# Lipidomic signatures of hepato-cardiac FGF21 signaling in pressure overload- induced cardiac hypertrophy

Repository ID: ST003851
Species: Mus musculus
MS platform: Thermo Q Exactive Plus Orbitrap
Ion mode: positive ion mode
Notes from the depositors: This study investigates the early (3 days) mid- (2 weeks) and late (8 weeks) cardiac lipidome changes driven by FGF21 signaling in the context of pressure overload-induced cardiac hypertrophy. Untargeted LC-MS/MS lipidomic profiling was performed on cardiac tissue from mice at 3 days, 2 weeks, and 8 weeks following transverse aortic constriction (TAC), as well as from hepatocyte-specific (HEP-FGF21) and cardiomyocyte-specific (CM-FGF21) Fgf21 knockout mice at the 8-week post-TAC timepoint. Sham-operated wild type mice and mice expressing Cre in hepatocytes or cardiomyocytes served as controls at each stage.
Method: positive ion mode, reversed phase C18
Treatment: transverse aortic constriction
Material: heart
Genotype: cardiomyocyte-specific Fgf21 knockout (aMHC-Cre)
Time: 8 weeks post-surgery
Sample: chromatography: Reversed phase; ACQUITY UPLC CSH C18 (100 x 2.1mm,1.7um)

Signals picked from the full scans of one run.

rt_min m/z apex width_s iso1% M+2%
9.90 909.6708 1.0e6 9 - -
9.90 291.2544 6.6e5 251 - -
9.96 778.5554 5.3e5 21 - -
9.96 268.2383 5.2e5 15 - -
9.96 817.6446 5.0e5 7 - -
9.96 321.2537 5.0e5 32 - -
9.96 275.1755 4.6e5 13 - -
9.99 283.2380 4.5e5 21 - -
9.99 198.1968 4.0e5 11 - -
10.05 252.1820 5.3e5 96 - -
10.05 275.1867 4.6e5 43 - -
10.09 309.2173 5.5e5 85 - -
10.12 261.2155 6.0e5 247 - -
10.12 209.1844 5.8e5 71 - -
10.12 253.2104 5.1e5 56 - -
10.12 241.1660 5.0e5 53 - -
10.15 282.2177 5.6e5 135 - -
10.15 186.1279 5.1e5 15 - -
10.15 213.1680 5.0e5 38 - -
10.15 880.6213 4.4e5 13 - -
10.15 313.2122 4.2e5 13 - -
10.18 280.2133 1.1e6 271 - -
10.18 800.5579 5.8e5 9 - -
10.18 162.0916 5.4e5 111 - -
10.18 291.2068 5.4e5 100 - -
10.18 223.1556 5.3e5 77 - -
10.18 293.2448 5.3e5 228 - -
10.18 617.4672 4.5e5 21 - -
10.21 236.1868 9.8e5 219 - -
10.24 173.1077 5.0e5 22 - -
10.27 265.2101 6.1e5 32 - -
10.27 200.1839 5.5e5 58 - -
10.30 820.5863 6.2e5 13 - -
10.30 230.1865 4.5e5 19 - -
10.34 307.2128 4.4e5 22 - -
10.43 784.5842 8.8e5 9 - -
10.43 162.1119 6.3e5 28 - -
10.43 262.1551 4.8e5 17 - -
10.46 157.1701 7.2e5 221 - -
10.46 864.6504 5.3e5 8 - -
10.46 228.1498 4.9e5 13 - -
10.46 186.1280 4.9e5 15 - -
10.46 283.2017 4.6e5 80 - -
10.46 202.1804 4.3e5 34 - -
10.46 265.1659 4.1e5 19 - -
10.49 178.1076 4.5e5 22 - -
10.53 283.2380 4.6e5 30 - -
10.53 170.1372 4.5e5 36 - -
10.65 758.5712 1.1e6 13 - -
10.65 319.2607 4.3e5 47 - -
10.68 780.5925 1.0e6 13 - -
10.71 826.5734 4.6e5 9 - -
10.74 340.3939 5.7e5 75 - -
10.74 241.1659 4.1e5 13 - -
10.74 256.1909 4.1e5 19 - -
10.74 209.2015 4.0e5 24 - -
10.78 162.1113 5.8e5 162 - -
10.84 275.1755 4.6e5 17 - -
10.84 159.1130 4.5e5 19 - -
10.84 617.4676 4.5e5 13 - -
10.87 245.1942 5.3e5 47 - -
10.87 268.2383 4.9e5 58 - -
10.87 321.2538 4.5e5 13 - -
10.90 222.1679 7.4e5 20 - -
10.90 178.1077 4.9e5 143 - -
10.93 304.2020 4.8e5 39 - -
10.93 239.1584 4.8e5 103 - -
10.99 252.1821 5.3e5 117 - -
10.99 279.1817 5.2e5 30 - -
10.99 293.1859 5.1e5 86 - -
10.99 661.4938 4.8e5 68 - -
10.99 331.2494 4.1e5 37 - -
11.03 185.2014 6.1e5 246 - -
11.03 173.1077 5.3e5 64 - -
11.03 197.1845 4.2e5 21 - -
11.06 610.5417 1.0e6 9 - -
11.09 730.5761 5.9e5 7 - -
11.12 236.1950 4.1e5 11 - -
11.15 211.1918 1.0e6 284 - -
11.18 201.1389 7.1e5 234 - -
11.18 317.2337 5.3e5 94 - -
11.18 321.2538 5.3e5 22 - -
11.18 256.1909 4.9e5 75 - -
11.18 275.1755 4.2e5 9 - -
11.24 307.2017 4.5e5 41 - -
11.24 310.2240 4.4e5 17 - -
11.31 319.2608 5.1e5 13 - -
11.31 252.1789 4.7e5 41 - -
11.31 617.4675 4.3e5 26 - -
11.34 171.1130 5.9e5 168 - -
11.34 243.1858 4.9e5 129 - -
11.34 209.2015 3.9e5 24 - -
11.37 543.3836 5.1e5 11 - -
11.37 396.3324 4.7e5 97 - -
11.37 268.2383 4.6e5 23 - -
11.37 241.1660 4.6e5 58 - -
11.37 256.1657 4.1e5 13 - -
11.40 761.6546 8.8e5 13 - -
11.40 202.1189 5.1e5 134 - -
11.40 170.1372 4.8e5 30 - -
